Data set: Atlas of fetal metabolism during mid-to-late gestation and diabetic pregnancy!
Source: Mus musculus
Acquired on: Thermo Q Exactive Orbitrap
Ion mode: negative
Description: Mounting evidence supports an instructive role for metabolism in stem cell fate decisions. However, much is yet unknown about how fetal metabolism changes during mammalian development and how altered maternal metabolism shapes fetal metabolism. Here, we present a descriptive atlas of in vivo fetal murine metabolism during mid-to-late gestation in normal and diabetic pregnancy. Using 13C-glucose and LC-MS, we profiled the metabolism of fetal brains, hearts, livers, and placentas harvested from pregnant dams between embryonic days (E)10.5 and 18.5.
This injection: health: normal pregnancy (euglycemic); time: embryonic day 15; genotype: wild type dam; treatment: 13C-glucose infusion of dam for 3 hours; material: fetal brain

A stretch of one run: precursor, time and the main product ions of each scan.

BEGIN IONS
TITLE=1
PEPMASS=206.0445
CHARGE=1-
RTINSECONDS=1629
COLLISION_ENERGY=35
79.955 84
96.934 11
166.032 16
166.052 999
166.109 13
END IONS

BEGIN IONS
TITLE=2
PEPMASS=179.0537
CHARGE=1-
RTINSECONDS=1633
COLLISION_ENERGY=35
52.898 867
53.922 679
73.053 992
87.007 999
END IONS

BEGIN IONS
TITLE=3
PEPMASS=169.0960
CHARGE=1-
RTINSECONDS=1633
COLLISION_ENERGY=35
51.066 15
53.917 16
54.010 18
57.033 17
66.033 22
71.012 80
125.095 59
127.851 24
151.075 23
161.171 19
169.096 999
END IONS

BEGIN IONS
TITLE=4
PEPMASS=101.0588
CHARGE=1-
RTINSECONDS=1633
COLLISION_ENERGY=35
56.994 814
60.991 497
61.987 44
73.028 23
74.948 14
99.041 36
101.059 999
END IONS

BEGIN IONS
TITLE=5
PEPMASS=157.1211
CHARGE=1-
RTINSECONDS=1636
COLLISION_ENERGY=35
68.951 16
90.969 64
113.059 121
157.121 999
END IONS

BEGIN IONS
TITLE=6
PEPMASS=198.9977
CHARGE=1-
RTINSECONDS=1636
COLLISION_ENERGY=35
58.992 207
68.994 254
85.048 14
128.995 999
146.985 152
180.942 36
END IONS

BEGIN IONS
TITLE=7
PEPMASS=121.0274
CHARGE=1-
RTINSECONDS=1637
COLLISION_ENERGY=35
93.033 165
94.991 104
121.027 999
END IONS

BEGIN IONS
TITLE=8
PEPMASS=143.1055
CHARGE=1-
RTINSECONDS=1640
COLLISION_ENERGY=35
56.087 27
71.012 34
77.959 30
78.998 43
97.063 42
99.043 125
112.961 35
143.105 999
END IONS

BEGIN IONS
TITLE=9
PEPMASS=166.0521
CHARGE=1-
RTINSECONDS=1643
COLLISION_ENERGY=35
68.994 49
79.955 402
80.963 33
122.031 6
122.965 14
140.975 8
166.052 999
END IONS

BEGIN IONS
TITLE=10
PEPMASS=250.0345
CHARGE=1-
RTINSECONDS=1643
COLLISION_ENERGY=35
79.955 24
83.011 10
137.023 11
166.031 17
166.052 999
END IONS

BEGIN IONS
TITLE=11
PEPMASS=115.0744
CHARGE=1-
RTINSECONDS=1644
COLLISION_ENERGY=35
59.012 46
68.994 80
71.012 999
71.048 164
81.104 43
115.074 654
END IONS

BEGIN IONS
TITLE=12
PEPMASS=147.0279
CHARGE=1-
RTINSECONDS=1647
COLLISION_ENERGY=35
57.620 390
62.660 482
72.224 442
86.773 398
91.242 896
97.128 450
129.018 508
134.566 474
147.027 999
END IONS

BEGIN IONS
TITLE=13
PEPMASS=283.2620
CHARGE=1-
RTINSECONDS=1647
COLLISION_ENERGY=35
166.052 21
283.262 999
END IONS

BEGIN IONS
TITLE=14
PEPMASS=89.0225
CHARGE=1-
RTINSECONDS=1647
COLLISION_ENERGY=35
71.012 29
73.009 90
89.022 999
END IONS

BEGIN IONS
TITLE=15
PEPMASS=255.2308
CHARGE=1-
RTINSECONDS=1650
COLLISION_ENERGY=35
76.071 8
86.041 7
166.053 18
173.855 8
255.231 999
END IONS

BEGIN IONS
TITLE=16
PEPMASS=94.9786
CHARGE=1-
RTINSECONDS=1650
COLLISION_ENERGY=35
76.968 999
77.968 12
94.979 844
END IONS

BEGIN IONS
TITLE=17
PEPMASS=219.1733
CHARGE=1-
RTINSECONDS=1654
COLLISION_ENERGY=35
219.077 8
219.115 8
219.138 13
219.173 999
219.219 12
219.259 13
END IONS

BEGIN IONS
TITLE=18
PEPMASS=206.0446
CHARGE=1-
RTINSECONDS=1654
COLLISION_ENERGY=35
79.955 74
166.031 14
166.052 999
167.055 20
END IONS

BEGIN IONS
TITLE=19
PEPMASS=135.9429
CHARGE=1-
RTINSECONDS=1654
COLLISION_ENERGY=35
62.064 21
80.963 27
109.940 999
118.026 27
135.943 732
END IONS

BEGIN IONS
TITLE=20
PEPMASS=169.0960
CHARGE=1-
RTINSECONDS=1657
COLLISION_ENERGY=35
50.926 24
53.913 18
71.012 124
75.090 21
81.951 28
107.139 21
118.904 23
125.095 50
142.085 30
142.122 36
152.110 25
169.096 999
END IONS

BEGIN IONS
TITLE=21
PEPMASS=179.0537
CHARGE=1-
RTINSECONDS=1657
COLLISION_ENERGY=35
52.824 643
66.178 582
81.113 588
91.243 999
92.732 659
99.007 567
100.667 660
161.043 698
END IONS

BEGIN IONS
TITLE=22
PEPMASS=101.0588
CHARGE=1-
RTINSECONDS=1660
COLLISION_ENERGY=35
56.994 844
60.991 500
61.987 20
73.028 22
74.922 15
79.100 11
99.041 38
101.059 999
END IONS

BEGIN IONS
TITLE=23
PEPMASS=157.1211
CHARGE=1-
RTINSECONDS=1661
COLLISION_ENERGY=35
60.065 15
90.969 74
113.059 117
152.966 17
157.121 999
END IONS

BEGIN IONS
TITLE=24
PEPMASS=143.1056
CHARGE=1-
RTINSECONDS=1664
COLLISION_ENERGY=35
78.998 48
99.043 103
143.106 999
END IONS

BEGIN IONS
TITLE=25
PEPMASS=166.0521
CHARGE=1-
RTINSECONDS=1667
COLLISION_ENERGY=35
68.994 47
79.935 7
79.955 384
80.963 35
122.965 17
166.052 999
END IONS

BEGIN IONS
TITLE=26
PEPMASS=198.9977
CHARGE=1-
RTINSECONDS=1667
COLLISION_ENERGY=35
58.992 215
63.984 11
65.007 12
68.994 260
128.995 999
129.033 17
135.043 15
146.985 130
153.856 13
158.985 15
180.941 32
END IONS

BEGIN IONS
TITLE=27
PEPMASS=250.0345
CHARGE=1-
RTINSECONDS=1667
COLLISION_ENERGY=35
79.956 23
159.819 11
166.052 999
166.110 14
240.747 11
END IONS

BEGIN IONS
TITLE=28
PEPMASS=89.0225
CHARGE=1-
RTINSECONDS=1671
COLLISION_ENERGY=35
69.075 32
73.010 84
89.022 999
END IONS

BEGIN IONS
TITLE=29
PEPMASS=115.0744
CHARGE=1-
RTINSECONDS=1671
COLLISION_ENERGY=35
59.012 63
68.994 108
71.012 999
71.048 197
78.099 40
115.074 616
END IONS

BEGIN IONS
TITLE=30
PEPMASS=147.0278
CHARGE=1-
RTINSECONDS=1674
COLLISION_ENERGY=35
52.058 291
64.899 361
68.994 529
117.953 387
147.028 999
END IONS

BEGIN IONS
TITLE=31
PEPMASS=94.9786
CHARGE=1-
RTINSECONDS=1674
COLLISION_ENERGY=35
76.968 999
94.979 873
END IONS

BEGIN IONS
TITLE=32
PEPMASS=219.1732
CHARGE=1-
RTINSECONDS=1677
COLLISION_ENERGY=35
219.092 10
219.115 6
219.173 999
219.218 9
219.267 10
END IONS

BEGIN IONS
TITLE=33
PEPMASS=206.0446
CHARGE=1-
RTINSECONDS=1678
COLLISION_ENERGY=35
79.955 70
166.022 14
166.052 999
END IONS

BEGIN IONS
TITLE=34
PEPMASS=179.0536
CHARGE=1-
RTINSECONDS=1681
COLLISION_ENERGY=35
87.007 999
88.041 463
93.029 520
152.149 601
179.054 886
END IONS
